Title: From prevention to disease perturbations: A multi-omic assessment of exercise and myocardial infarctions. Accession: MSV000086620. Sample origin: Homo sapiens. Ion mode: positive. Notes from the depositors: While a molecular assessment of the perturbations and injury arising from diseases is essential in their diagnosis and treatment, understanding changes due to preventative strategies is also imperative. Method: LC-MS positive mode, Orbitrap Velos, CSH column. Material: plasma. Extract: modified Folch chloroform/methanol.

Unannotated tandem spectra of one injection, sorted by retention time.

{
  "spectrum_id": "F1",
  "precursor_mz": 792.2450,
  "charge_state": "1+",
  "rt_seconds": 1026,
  "data": [[184.0356, 999], [281.0494, 205], [431.1387, 326], [447.1590, 168], [503.1226, 321], [504.1280, 239], [505.0562, 539], [742.0806, 277], [743.1931, 939], [757.1503, 388]]
}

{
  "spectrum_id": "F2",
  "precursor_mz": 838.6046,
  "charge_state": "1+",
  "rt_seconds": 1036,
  "data": [[653.5908, 349], [775.6437, 67], [778.5795, 595], [779.5253, 212], [780.5705, 999], [791.5844, 59], [802.4955, 134], [803.5665, 86], [820.5015, 79], [838.6033, 102]]
}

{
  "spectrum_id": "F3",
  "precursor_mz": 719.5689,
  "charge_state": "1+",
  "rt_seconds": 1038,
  "data": [[184.0689, 999], [595.4894, 255], [701.5778, 192]]
}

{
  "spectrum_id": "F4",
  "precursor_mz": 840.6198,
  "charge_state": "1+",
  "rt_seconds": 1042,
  "data": [[502.3212, 47], [546.4972, 207], [655.5777, 26], [657.4143, 125], [780.6428, 63], [781.4939, 202], [782.5365, 999], [804.6321, 91], [805.6492, 54], [840.6280, 45]]
}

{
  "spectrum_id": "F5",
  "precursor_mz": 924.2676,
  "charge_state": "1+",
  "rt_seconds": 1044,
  "data": [[146.9816, 392], [266.9984, 250], [281.0514, 423], [285.0092, 301], [300.0125, 194], [341.0175, 625], [355.0694, 999], [359.0279, 238], [621.4859, 778], [745.4810, 250]]
}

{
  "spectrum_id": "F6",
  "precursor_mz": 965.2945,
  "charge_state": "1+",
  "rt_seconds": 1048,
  "data": [[782.6958, 366], [804.6591, 999], [805.6790, 904], [806.6230, 658], [828.5043, 379], [880.5403, 967], [905.5338, 373], [907.6018, 390], [946.8364, 357], [947.6874, 640]]
}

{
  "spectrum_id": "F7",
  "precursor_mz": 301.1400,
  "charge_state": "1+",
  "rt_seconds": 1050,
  "data": [[171.0239, 288], [188.9846, 443], [199.0887, 207], [240.1824, 309], [245.1228, 999], [255.0851, 158], [273.1667, 151], [282.2823, 287], [283.1371, 491], [284.2888, 249]]
}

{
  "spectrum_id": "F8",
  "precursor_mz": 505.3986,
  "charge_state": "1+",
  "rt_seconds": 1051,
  "data": [[266.1809, 524], [307.2650, 120], [343.3565, 127], [445.2488, 298], [447.1127, 138], [486.5009, 183], [487.2623, 995], [488.2780, 325], [496.7504, 999], [497.4262, 393]]
}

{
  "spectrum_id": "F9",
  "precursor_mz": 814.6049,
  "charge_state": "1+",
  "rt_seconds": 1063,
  "data": [[184.0331, 592], [478.3568, 104], [500.3945, 131], [629.5457, 121], [673.6639, 208], [686.0379, 114], [755.3409, 507], [756.5811, 999], [778.6210, 114], [796.6587, 244]]
}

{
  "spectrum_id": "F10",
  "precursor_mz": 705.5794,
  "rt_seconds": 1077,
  "data": [[184.0222, 999], [185.0042, 189], [186.0490, 21], [686.5138, 147], [687.5296, 28]]
}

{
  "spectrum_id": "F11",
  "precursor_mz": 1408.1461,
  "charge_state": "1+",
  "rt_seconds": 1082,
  "data": [[685.6638, 30], [686.6613, 35], [703.8824, 999], [704.6793, 756], [705.5380, 200], [717.6721, 34], [718.6676, 32], [886.7804, 491], [887.6929, 642], [888.6331, 163]]
}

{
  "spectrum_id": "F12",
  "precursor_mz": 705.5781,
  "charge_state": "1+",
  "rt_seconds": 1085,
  "data": [[184.1019, 999], [184.9955, 195], [186.0133, 26], [686.5537, 136], [687.5414, 40]]
}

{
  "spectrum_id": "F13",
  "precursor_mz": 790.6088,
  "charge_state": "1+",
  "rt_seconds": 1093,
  "data": [[184.0231, 999], [262.2425, 48], [524.3803, 60], [526.2368, 46], [610.6026, 127], [628.6309, 30], [649.5214, 58], [731.4050, 39], [732.5154, 277], [754.4512, 26]]
}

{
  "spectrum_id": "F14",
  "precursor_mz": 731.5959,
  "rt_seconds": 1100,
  "data": [[184.0391, 999], [185.0552, 180], [186.0909, 53], [237.0447, 34], [238.0618, 18], [682.1306, 365], [712.6176, 89], [713.5882, 74]]
}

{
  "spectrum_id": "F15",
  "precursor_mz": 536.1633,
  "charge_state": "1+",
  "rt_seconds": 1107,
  "data": [[147.0657, 218], [149.0448, 339], [221.0844, 124], [223.0637, 84], [281.0511, 999], [299.0618, 398], [326.9660, 166], [341.0178, 158], [344.9765, 115], [415.0368, 376]]
}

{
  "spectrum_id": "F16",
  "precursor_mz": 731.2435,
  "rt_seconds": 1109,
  "data": [[184.0301, 431], [185.0532, 69], [237.0568, 130], [238.0568, 53], [311.0936, 16], [312.1046, 15], [680.6385, 34], [681.2640, 237], [682.1741, 999], [712.5982, 67]]
}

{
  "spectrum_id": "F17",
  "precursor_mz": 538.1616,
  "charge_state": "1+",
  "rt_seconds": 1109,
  "data": [[147.0656, 368], [149.0448, 538], [281.0511, 855], [282.0515, 433], [283.0482, 999], [299.0614, 364], [301.0588, 380], [328.9632, 184], [343.0155, 180], [417.0347, 628]]
}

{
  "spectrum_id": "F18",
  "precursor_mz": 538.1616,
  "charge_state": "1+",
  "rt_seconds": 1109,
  "data": [[281.0287, 116], [282.0300, 71], [282.9929, 135], [298.9590, 26], [300.9958, 28], [504.0565, 71], [505.0758, 480], [520.2933, 211], [521.0820, 999], [521.6876, 24]]
}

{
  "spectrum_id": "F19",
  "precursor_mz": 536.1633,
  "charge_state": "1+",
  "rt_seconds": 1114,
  "data": [[147.0657, 206], [149.0449, 321], [221.0844, 129], [223.0637, 88], [281.0511, 999], [299.0619, 386], [326.9660, 143], [341.0177, 156], [344.9767, 104], [415.0368, 426]]
}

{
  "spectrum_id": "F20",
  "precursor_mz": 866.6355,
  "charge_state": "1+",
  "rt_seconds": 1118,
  "data": [[355.0285, 287], [356.0387, 207], [357.0233, 275], [431.1069, 85], [447.0496, 85], [505.1636, 111], [579.0916, 96], [808.5441, 999], [817.0822, 568], [831.3030, 146]]
}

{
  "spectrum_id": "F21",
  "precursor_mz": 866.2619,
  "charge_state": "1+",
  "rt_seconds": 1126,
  "data": [[281.0810, 169], [355.0712, 791], [356.2090, 517], [357.1013, 579], [430.9852, 171], [505.1254, 340], [579.0922, 185], [816.4633, 324], [817.1692, 999], [831.1613, 505]]
}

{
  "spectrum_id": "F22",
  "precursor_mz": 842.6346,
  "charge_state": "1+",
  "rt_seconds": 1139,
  "data": [[146.9817, 365], [163.1175, 18], [184.0733, 560], [273.7959, 20], [477.7520, 20], [513.2305, 26], [637.5197, 170], [659.5004, 999], [750.9976, 19], [783.4908, 159]]
}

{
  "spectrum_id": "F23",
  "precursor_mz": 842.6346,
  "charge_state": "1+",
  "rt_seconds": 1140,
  "data": [[184.1211, 21], [659.5158, 138], [783.4902, 999], [784.5978, 366]]
}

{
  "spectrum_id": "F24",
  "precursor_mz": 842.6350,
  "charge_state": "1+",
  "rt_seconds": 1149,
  "data": [[111.8778, 65], [146.9813, 250], [148.9165, 66], [184.0736, 999], [225.8370, 67], [383.1353, 70], [417.8016, 67], [490.3329, 69], [637.5273, 81], [659.5013, 549]]
}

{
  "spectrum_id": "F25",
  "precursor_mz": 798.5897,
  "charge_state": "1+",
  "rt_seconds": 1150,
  "data": [[184.0194, 999], [185.0142, 230], [186.1181, 82], [198.0853, 13], [511.4072, 11], [512.4053, 11], [527.4096, 13], [674.5212, 13], [739.4110, 28]]
}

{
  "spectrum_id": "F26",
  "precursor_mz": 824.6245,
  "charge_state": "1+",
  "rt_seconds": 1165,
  "data": [[184.0259, 188], [185.0587, 32], [198.0329, 31], [544.2856, 57], [641.4487, 37], [764.4506, 48], [765.4332, 999], [766.5288, 668], [794.7120, 27], [806.5720, 31]]
}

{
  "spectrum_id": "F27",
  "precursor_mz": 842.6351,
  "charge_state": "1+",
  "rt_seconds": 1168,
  "data": [[184.0146, 259], [526.2133, 29], [532.4763, 26], [550.4316, 30], [659.5100, 59], [701.5198, 25], [782.5470, 134], [783.5746, 477], [784.6226, 999], [810.5742, 63]]
}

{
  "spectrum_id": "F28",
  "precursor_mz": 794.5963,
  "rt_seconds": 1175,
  "data": [[184.0586, 999], [184.9990, 175], [186.0027, 35], [507.4274, 22], [526.3272, 49], [527.3099, 84], [528.2971, 22], [553.3345, 18], [611.5196, 44], [735.4731, 210]]
}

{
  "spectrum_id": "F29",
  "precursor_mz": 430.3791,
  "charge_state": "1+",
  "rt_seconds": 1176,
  "data": [[163.1195, 88], [164.0971, 554], [165.0829, 999], [166.0828, 107], [205.1052, 616], [219.1614, 64], [387.3737, 161], [401.3509, 102], [411.3850, 80], [412.3378, 53]]
}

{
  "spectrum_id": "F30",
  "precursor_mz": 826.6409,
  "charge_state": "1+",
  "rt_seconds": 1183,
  "data": [[184.0034, 808], [464.4067, 143], [528.3112, 56], [643.5510, 75], [765.6961, 76], [767.5827, 999], [768.7188, 785], [790.4820, 59], [798.1458, 90], [808.8212, 197]]
}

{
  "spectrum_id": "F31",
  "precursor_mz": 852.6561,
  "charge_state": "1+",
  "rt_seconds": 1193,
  "data": [[184.0730, 999], [235.9145, 71], [300.2745, 67], [302.0089, 150], [379.7310, 80], [394.0464, 68], [476.8714, 76], [478.3273, 81], [603.7658, 65], [679.4924, 61]]
}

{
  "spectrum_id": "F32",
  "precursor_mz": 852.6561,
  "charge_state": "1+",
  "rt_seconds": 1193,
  "data": [[184.0431, 132], [302.0885, 135], [478.3890, 432], [479.4393, 117], [639.6531, 125], [793.5245, 851], [794.6868, 999], [816.7520, 122], [817.6939, 158], [834.5839, 315]]
}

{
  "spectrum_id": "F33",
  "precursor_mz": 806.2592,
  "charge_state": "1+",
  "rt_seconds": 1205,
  "data": [[163.0603, 34], [184.0730, 90], [207.0683, 22], [223.0647, 14], [237.0791, 999], [238.0798, 262], [239.0756, 274], [311.0980, 61], [312.0978, 27], [313.0942, 30]]
}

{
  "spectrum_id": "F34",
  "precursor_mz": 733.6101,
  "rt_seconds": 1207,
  "data": [[184.0737, 999], [185.0393, 161], [186.1280, 12], [292.2930, 29], [714.6234, 159], [715.6299, 31]]
}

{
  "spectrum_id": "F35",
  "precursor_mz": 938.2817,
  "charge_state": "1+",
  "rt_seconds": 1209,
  "data": [[149.0446, 125], [237.0792, 703], [266.9990, 245], [281.0509, 435], [285.0097, 239], [299.0622, 182], [341.0175, 581], [355.0699, 999], [359.0282, 241], [429.0886, 138]]
}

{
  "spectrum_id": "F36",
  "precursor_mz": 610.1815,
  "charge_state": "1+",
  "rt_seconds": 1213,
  "data": [[147.0656, 78], [149.0448, 121], [221.0844, 348], [266.9990, 169], [281.0511, 251], [285.0096, 165], [299.0618, 99], [355.0700, 999], [400.9846, 167], [415.0368, 104]]
}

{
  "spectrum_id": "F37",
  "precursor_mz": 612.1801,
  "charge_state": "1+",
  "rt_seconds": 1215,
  "data": [[221.0700, 43], [281.0841, 38], [283.0549, 39], [355.0969, 555], [356.0982, 379], [357.0612, 999], [371.1548, 26], [373.0691, 57], [579.1527, 77], [595.1240, 39]]
}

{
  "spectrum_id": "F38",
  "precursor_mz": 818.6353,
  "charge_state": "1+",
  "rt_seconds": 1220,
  "data": [[184.0438, 395], [504.4775, 31], [552.3683, 42], [676.0635, 99], [676.9911, 160], [677.7208, 52], [758.6455, 49], [759.5681, 274], [760.5801, 999], [800.3286, 36]]
}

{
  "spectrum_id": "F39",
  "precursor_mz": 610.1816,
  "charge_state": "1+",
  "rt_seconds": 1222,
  "data": [[147.0655, 87], [149.0447, 142], [221.0842, 380], [266.9988, 223], [281.0510, 274], [285.0094, 196], [299.0617, 107], [355.0699, 999], [400.9843, 185], [415.0365, 93]]
}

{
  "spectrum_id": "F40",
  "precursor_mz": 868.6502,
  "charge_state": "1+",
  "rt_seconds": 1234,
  "data": [[502.3176, 58], [504.4087, 21], [506.4396, 16], [574.5613, 25], [584.3100, 30], [808.5918, 112], [809.6308, 111], [810.5892, 999], [832.7291, 15]]
}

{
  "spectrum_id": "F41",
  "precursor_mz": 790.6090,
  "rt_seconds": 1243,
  "data": [[124.9997, 22], [184.0733, 999], [185.0768, 423], [186.0776, 448], [187.0811, 93], [188.0816, 15], [790.6151, 41]]
}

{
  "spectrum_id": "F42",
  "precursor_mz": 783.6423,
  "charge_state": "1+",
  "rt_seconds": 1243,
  "data": [[183.9996, 999], [185.0212, 58], [600.3016, 16], [723.6068, 11], [724.5626, 104], [765.6945, 130]]
}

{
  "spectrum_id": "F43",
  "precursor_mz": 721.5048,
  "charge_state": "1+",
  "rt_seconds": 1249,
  "data": [[184.0723, 313], [185.1004, 49], [280.2381, 225], [580.5897, 90], [581.6046, 109], [607.3861, 60], [663.4578, 999], [664.2252, 58], [665.1658, 69], [705.5278, 124]]
}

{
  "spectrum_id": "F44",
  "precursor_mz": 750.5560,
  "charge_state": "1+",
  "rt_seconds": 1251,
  "data": [[146.9811, 53], [184.0732, 999], [185.0766, 252], [186.0769, 63], [205.2283, 39], [361.2744, 48], [383.1175, 69], [396.3706, 45], [440.1944, 53], [604.5420, 39]]
}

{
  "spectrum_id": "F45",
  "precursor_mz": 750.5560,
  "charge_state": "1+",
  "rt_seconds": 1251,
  "data": [[184.0333, 814], [359.2881, 289], [361.3005, 237], [364.2374, 524], [390.2350, 999], [392.2673, 928], [625.6096, 283], [626.6293, 472], [663.5137, 267], [732.5989, 296]]
}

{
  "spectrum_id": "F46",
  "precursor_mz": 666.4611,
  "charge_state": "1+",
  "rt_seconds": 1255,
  "data": [[440.2051, 86], [441.2083, 211], [442.2130, 107], [496.2690, 330], [497.2717, 999], [498.2744, 965], [552.3313, 61], [553.3345, 376], [554.3376, 661], [610.4001, 179]]
}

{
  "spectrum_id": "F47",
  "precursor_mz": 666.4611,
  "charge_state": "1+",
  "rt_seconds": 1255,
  "data": [[552.3427, 20], [553.3405, 92], [554.3319, 134], [608.6215, 33], [609.5034, 326], [610.4108, 999], [611.5131, 10]]
}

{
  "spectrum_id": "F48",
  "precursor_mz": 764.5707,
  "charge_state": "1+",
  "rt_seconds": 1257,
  "data": [[184.0972, 37], [280.3125, 37], [361.2142, 108], [378.2727, 999], [379.3596, 24], [387.3690, 451], [404.2221, 522], [623.5454, 44], [663.4205, 54], [746.5605, 201]]
}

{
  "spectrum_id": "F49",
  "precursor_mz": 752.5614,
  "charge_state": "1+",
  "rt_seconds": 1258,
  "data": [[363.2587, 266], [364.3315, 41], [390.1807, 999], [391.2881, 101], [392.3798, 37], [611.5183, 878], [664.4930, 59], [708.4542, 67], [733.6649, 55], [734.6004, 135]]
}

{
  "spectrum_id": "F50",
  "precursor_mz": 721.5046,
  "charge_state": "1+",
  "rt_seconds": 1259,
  "data": [[184.0193, 999], [185.0728, 295], [186.1586, 92], [378.2028, 24], [478.3859, 23], [479.3577, 30], [480.4721, 68], [483.3488, 26], [663.4247, 177], [664.3413, 25]]
}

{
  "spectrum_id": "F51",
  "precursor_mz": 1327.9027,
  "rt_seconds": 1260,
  "data": [[440.2314, 133], [495.2912, 207], [496.2269, 334], [551.2502, 190], [552.4164, 309], [607.3454, 224], [608.3920, 313], [663.4125, 517], [664.4326, 999], [665.4285, 496]]
}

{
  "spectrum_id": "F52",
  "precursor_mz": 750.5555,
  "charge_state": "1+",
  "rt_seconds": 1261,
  "data": [[184.1471, 160], [359.1688, 71], [361.3809, 190], [364.3333, 48], [390.2411, 999], [625.6351, 101], [626.6036, 123], [663.4120, 198], [707.6708, 65], [732.5092, 144]]
}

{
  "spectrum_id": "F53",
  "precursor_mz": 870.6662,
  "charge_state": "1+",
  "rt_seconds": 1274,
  "data": [[125.0004, 55], [156.8241, 45], [169.0046, 40], [184.0732, 999], [243.1359, 40], [453.4918, 40], [531.1639, 41], [657.4800, 43], [804.8811, 41], [863.6963, 41]]
}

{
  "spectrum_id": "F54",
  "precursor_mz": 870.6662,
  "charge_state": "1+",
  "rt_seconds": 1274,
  "data": [[183.9734, 19], [528.5726, 12], [687.5403, 13], [810.3795, 13], [811.5267, 88], [812.5781, 999], [834.5568, 14], [852.6865, 19], [870.6735, 108]]
}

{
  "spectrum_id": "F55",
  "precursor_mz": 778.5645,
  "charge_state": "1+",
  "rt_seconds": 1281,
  "data": [[385.2599, 184], [386.2822, 383], [387.2619, 242], [389.3782, 365], [390.3048, 848], [392.3038, 684], [393.2775, 999], [394.2878, 520], [637.5955, 87], [760.6107, 583]]
}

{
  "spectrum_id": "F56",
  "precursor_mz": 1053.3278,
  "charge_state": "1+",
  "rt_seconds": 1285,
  "data": [[607.2301, 426], [608.3953, 435], [669.0237, 384], [872.5912, 396], [894.7908, 905], [977.7739, 423], [991.5505, 600], [1017.5200, 999], [1035.6416, 686], [1036.7235, 342]]
}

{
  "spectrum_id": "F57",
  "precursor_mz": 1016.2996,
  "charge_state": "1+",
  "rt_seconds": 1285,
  "data": [[237.0790, 999], [239.0748, 459], [281.0513, 537], [285.0078, 295], [341.0163, 375], [342.0161, 531], [343.0156, 472], [355.0702, 704], [356.0723, 400], [357.0678, 924]]
}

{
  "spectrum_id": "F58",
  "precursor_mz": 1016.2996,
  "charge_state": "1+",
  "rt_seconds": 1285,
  "data": [[357.0670, 317], [429.0252, 396], [430.1006, 406], [431.0450, 620], [504.1051, 309], [505.0498, 632], [506.0750, 340], [966.3561, 432], [967.2026, 999], [981.2095, 386]]
}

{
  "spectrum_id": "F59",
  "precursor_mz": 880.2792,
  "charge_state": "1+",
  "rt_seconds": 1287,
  "data": [[163.0603, 47], [207.0687, 30], [223.0636, 27], [237.0791, 999], [238.0798, 261], [239.0758, 217], [281.0508, 16], [311.0978, 61], [312.0986, 22], [313.0951, 24]]
}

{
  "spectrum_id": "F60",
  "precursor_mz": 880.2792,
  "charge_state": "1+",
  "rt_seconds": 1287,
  "data": [[237.0678, 155], [238.0582, 49], [239.0644, 40], [311.1512, 20], [607.1675, 20], [608.2812, 25], [609.1848, 48], [829.2810, 31], [830.4486, 274], [831.2674, 999]]
}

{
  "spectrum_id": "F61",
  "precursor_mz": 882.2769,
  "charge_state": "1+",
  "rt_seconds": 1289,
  "data": [[163.0598, 46], [223.0631, 37], [237.0791, 999], [238.0796, 459], [239.0757, 585], [240.0765, 109], [241.0730, 40], [311.0971, 36], [312.0985, 43], [313.0955, 40]]
}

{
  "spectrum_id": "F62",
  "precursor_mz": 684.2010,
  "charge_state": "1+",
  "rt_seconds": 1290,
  "data": [[149.0448, 178], [207.0324, 121], [221.0844, 390], [225.0430, 162], [281.0511, 180], [341.0177, 999], [355.0701, 540], [359.0284, 414], [400.9847, 145], [429.0884, 325]]
}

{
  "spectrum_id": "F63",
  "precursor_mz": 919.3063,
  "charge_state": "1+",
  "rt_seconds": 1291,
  "data": [[492.3715, 220], [493.4949, 192], [816.5621, 272], [834.6108, 465], [859.5566, 482], [860.6752, 999], [861.7322, 416], [883.5643, 178], [900.6172, 564], [901.6504, 322]]
}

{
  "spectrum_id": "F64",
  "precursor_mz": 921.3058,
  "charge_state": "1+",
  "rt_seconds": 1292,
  "data": [[518.4356, 113], [618.2823, 123], [640.6913, 83], [768.8903, 122], [835.6528, 550], [860.6718, 468], [861.6836, 999], [862.5879, 228], [902.4965, 283], [903.5568, 196]]
}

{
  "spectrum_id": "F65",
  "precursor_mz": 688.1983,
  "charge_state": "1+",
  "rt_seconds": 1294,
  "data": [[343.0297, 183], [356.0548, 100], [357.0396, 239], [358.0700, 110], [359.1258, 84], [429.0768, 170], [430.0795, 319], [431.0746, 999], [432.0705, 723], [433.0301, 719]]
}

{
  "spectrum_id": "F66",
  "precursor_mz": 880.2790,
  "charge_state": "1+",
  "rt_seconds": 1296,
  "data": [[163.0602, 48], [207.0679, 30], [223.0634, 29], [237.0791, 999], [238.0797, 238], [239.0758, 220], [281.0506, 12], [311.0977, 40], [312.0981, 20], [313.0944, 12]]
}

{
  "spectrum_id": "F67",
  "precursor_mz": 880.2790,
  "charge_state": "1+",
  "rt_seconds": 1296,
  "data": [[237.0444, 120], [238.0286, 34], [239.1043, 35], [311.1222, 18], [533.2072, 13], [607.1304, 15], [608.2792, 15], [609.2065, 45], [830.1762, 100], [831.2166, 999]]
}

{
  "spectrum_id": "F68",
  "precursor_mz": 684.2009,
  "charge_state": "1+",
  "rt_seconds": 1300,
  "data": [[149.0447, 190], [207.0323, 138], [221.0843, 403], [225.0429, 167], [281.0511, 180], [341.0176, 999], [355.0700, 535], [359.0284, 413], [400.9844, 163], [429.0883, 323]]
}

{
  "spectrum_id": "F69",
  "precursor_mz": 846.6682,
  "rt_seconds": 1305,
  "data": [[184.0629, 391], [526.4038, 18], [562.5269, 15], [663.5728, 34], [758.0876, 16], [785.5281, 17], [786.5950, 235], [787.5700, 204], [788.6308, 999], [828.6523, 22]]
}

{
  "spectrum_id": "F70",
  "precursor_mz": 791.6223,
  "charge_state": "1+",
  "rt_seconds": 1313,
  "data": [[124.9997, 35], [184.0733, 999], [185.0768, 317], [186.0776, 225], [187.0811, 27]]
}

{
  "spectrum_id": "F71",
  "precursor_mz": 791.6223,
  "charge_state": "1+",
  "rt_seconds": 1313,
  "data": [[184.0103, 999], [185.0229, 344], [185.9962, 223], [186.9745, 29], [526.4823, 20], [527.4026, 12], [732.6387, 10], [761.9583, 23]]
}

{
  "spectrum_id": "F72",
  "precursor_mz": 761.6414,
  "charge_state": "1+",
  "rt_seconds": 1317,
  "data": [[184.0655, 999], [184.9800, 174], [186.0049, 15], [742.5887, 160], [743.5884, 36]]
}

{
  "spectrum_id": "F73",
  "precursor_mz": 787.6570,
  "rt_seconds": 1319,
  "data": [[184.0496, 999], [185.0613, 243], [186.0309, 100], [769.6921, 275]]
}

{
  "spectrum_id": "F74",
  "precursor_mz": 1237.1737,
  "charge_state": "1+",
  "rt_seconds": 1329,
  "data": [[1027.0497, 96], [1101.0980, 531], [1114.4027, 105], [1115.1385, 448], [1130.9182, 733], [1188.5004, 156], [1189.1566, 999], [1202.9410, 493], [1205.0573, 236], [1221.2521, 205]]
}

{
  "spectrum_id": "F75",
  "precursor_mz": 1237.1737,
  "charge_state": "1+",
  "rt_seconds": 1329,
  "data": [[831.0460, 142], [1026.1578, 113], [1100.1107, 413], [1114.1399, 454], [1129.0194, 97], [1130.1208, 589], [1188.0364, 999], [1202.2362, 379], [1204.0631, 299], [1220.1503, 171]]
}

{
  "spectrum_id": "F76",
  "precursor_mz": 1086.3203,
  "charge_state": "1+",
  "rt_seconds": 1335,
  "data": [[267.1840, 156], [371.1418, 208], [373.8405, 289], [429.1247, 450], [503.2917, 244], [504.0820, 243], [577.4621, 168], [1028.4685, 197], [1037.6379, 223], [1038.4088, 999]]
}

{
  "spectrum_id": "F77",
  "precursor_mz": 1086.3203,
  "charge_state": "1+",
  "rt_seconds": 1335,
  "data": [[280.9972, 215], [341.0479, 135], [355.1240, 513], [429.1601, 510], [445.0744, 186], [503.1183, 300], [1036.5345, 416], [1037.2083, 999], [1051.0923, 194], [1070.1002, 256]]
}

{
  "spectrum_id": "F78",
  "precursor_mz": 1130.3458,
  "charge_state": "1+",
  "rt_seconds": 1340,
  "data": [[579.2044, 240], [750.8237, 654], [766.7129, 245], [887.3798, 342], [968.8022, 999], [1040.1276, 256], [1098.0037, 322], [1107.2744, 267], [1112.8192, 979], [1114.1091, 340]]
}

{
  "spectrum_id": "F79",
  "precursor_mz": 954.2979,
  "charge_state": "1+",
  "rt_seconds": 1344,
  "data": [[163.0605, 48], [207.0687, 43], [223.0638, 39], [237.0793, 999], [238.0800, 248], [239.0760, 187], [281.0509, 19], [311.0981, 59], [312.0990, 20], [313.0953, 20]]
}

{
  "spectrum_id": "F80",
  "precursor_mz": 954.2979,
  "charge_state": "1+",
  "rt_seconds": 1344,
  "data": [[237.0628, 160], [238.0359, 54], [239.0184, 27], [311.0828, 23], [609.1365, 28], [681.1889, 27], [682.2274, 39], [683.1652, 55], [904.2465, 505], [905.2417, 999]]
}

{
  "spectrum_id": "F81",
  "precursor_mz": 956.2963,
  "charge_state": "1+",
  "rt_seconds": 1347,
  "data": [[163.0602, 44], [207.0697, 33], [223.0642, 41], [237.0792, 999], [238.0799, 361], [239.0758, 471], [240.0767, 64], [311.0995, 48], [312.0982, 31], [313.0955, 42]]
}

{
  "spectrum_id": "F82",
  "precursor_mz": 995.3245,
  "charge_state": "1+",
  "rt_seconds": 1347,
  "data": [[610.1680, 110], [698.9059, 92], [744.8306, 138], [796.5312, 80], [822.6790, 110], [833.1699, 94], [885.6627, 69], [906.4202, 66], [907.0933, 999], [945.1675, 96]]
}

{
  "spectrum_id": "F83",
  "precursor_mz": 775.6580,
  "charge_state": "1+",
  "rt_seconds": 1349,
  "data": [[184.0490, 999], [185.0618, 271], [186.1303, 88], [651.6976, 20], [756.7415, 33], [757.7179, 226]]
}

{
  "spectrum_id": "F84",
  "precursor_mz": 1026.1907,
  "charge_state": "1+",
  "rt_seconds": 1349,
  "data": [[147.0655, 690], [149.0448, 987], [221.0844, 872], [400.9843, 402], [460.9517, 461], [534.9713, 509], [594.9365, 603], [595.9386, 436], [728.9230, 859], [729.9219, 999]]
}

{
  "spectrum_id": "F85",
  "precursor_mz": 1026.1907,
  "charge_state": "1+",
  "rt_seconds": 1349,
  "data": [[147.0656, 335], [149.0448, 555], [221.0843, 501], [400.9845, 293], [460.9516, 328], [534.9697, 346], [594.9365, 505], [654.9038, 306], [728.9225, 999], [742.9741, 253]]
}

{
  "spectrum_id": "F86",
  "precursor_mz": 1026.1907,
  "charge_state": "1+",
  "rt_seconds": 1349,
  "data": [[683.0511, 10], [743.0021, 15], [816.9796, 48], [831.0881, 49], [905.0110, 455], [919.1096, 23], [992.4995, 175], [993.1362, 999], [1009.0206, 131]]
}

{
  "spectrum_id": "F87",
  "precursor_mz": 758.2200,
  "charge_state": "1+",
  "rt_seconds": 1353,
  "data": [[147.0658, 249], [149.0449, 399], [221.0845, 444], [225.0431, 172], [281.0512, 999], [299.0619, 386], [341.0179, 713], [355.0703, 381], [359.0286, 296], [415.0370, 484]]
}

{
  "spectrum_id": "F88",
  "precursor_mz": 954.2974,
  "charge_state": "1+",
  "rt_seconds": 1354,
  "data": [[163.0603, 46], [207.0686, 35], [223.0634, 36], [237.0791, 999], [238.0799, 260], [239.0758, 176], [281.0512, 17], [311.0985, 49], [312.0988, 15], [313.0952, 19]]
}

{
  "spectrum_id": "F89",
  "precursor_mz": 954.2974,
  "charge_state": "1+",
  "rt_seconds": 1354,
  "data": [[237.0547, 134], [238.0802, 35], [239.1238, 30], [609.2596, 26], [681.2241, 20], [682.3033, 28], [683.2337, 46], [903.5649, 37], [904.4053, 185], [905.2462, 999]]
}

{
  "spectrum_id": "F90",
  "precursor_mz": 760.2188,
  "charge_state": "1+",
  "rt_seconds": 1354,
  "data": [[147.0657, 381], [149.0449, 608], [221.0844, 519], [281.0512, 999], [282.0516, 419], [283.0484, 419], [299.0618, 384], [341.0178, 592], [343.0156, 409], [417.0350, 328]]
}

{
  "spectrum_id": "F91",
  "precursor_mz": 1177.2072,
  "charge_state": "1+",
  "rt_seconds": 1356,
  "data": [[953.0463, 193], [966.8607, 237], [1040.0875, 98], [1041.1620, 486], [1055.1290, 194], [1129.1195, 363], [1142.1709, 85], [1143.2278, 999], [1145.1790, 150], [1161.0038, 102]]
}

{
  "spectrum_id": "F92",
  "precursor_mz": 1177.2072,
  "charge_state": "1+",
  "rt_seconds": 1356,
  "data": [[951.9470, 113], [965.8631, 220], [1039.0232, 138], [1040.0753, 480], [1054.1602, 142], [1069.8853, 154], [1128.0114, 432], [1141.4572, 190], [1142.1852, 999], [1144.0649, 134]]
}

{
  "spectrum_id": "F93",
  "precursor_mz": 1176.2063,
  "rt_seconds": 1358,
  "data": [[951.0577, 141], [965.1175, 184], [1039.0856, 677], [1053.1522, 273], [1069.2556, 93], [1127.1903, 566], [1140.4858, 211], [1141.2933, 999], [1143.2524, 102], [1159.1414, 121]]
}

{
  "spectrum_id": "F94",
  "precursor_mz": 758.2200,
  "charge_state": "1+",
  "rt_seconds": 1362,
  "data": [[147.0655, 249], [149.0447, 375], [184.0733, 192], [221.0842, 439], [281.0509, 999], [299.0615, 407], [341.0175, 722], [355.0699, 392], [359.0284, 299], [415.0365, 476]]
}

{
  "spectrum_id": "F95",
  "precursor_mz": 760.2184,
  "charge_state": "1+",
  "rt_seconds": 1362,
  "data": [[147.0655, 145], [149.0447, 212], [184.0732, 999], [221.0841, 209], [281.0508, 431], [282.0513, 177], [299.0616, 154], [341.0171, 242], [342.0177, 150], [415.0362, 133]]
}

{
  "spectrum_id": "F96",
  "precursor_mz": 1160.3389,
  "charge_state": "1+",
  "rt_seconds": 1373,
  "data": [[267.0612, 196], [355.1270, 359], [356.1401, 229], [429.0505, 870], [430.0996, 590], [503.0810, 457], [504.2386, 357], [1111.3867, 493], [1112.2166, 999], [1126.4242, 303]]
}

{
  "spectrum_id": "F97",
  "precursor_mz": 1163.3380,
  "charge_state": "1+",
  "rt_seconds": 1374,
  "data": [[355.0962, 364], [357.0432, 203], [429.1578, 370], [430.2749, 225], [431.1087, 200], [1103.6790, 218], [1112.6377, 278], [1113.5441, 281], [1114.3580, 999], [1128.3046, 555]]
}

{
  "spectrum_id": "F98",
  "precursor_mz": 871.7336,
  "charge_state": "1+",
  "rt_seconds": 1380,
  "data": [[123.9819, 157], [184.0725, 318], [250.8709, 118], [252.1973, 118], [268.3190, 117], [427.2991, 122], [633.3693, 179], [688.5360, 999], [689.2316, 123], [724.7104, 134]]
}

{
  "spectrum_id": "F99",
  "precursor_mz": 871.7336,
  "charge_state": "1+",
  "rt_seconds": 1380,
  "data": [[633.4141, 118], [688.4554, 999], [774.0804, 40], [811.6807, 82], [812.6342, 579], [813.6443, 94], [825.5966, 79], [835.7266, 54], [852.7741, 64], [853.7358, 188]]
}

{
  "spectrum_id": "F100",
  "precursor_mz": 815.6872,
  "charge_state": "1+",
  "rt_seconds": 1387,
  "data": [[184.0737, 999], [185.0302, 228], [186.0340, 66], [604.7864, 15], [605.5348, 15], [691.6907, 11], [785.8852, 11], [796.7089, 98], [797.7161, 277], [806.6996, 24]]
}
